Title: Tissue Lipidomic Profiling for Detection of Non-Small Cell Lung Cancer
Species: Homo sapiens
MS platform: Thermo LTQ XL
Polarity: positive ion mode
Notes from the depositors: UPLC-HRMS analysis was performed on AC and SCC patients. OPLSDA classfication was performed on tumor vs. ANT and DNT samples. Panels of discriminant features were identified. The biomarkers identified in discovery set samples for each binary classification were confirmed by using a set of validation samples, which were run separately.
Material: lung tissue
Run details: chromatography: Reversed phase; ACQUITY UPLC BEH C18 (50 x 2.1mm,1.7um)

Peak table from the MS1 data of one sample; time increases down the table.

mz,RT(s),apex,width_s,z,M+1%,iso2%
738.624,640,9.1e6,13,1,47,11
769.554,640,5.5e6,22,1,24,-
773.652,640,5.0e6,14,-,-,-
594.582,640,1.6e6,15,1,59,-
785.530,640,1.3e6,20,1,36,-
599.580,640,9.4e5,18,-,-,-
746.625,641,7.6e6,11,1,36,-
747.128,641,1.8e6,14,1,39,-
982.256,641,1.1e6,11,1,75,62
152.071,641,7.5e5,73,-,-,-
186.640,642,2.8e6,13,-,-,-
747.016,642,9.2e5,12,-,-,-
821.672,642,8.7e5,18,-,-,-
103.112,643,3.7e6,12,-,-,-
850.666,643,2.8e6,14,1,54,-
774.657,643,2.2e6,13,1,28,-
747.145,643,1.1e6,11,-,-,-
186.890,643,1.0e6,15,-,-,-
746.031,645,9.9e5,8,-,-,-
806.604,647,3.9e6,18,1,53,12
784.525,647,2.8e6,20,-,-,-
766.042,647,7.1e5,15,-,-,-
768.551,648,1.2e7,21,-,-,-
1152.796,648,1.5e6,13,1,63,30
645.543,648,1.4e6,14,-,-,-
666.641,648,7.3e5,12,-,-,-
825.685,649,1.0e7,13,1,62,17
790.653,649,5.7e6,10,1,57,20
624.555,649,1.8e6,12,1,36,-
683.500,649,1.8e6,8,1,53,-
628.601,649,1.6e6,15,1,51,-
835.692,649,1.1e6,8,1,67,-
730.575,649,1.1e6,13,1,42,-
667.527,650,4.3e6,10,1,41,14
849.620,650,1.7e6,10,1,37,-
863.699,650,1.4e6,12,1,56,-
122.126,650,1.3e6,59,-,-,-
742.575,650,1.2e6,32,1,66,-
854.664,650,9.6e5,13,1,52,-
900.683,652,6.2e6,13,1,67,20
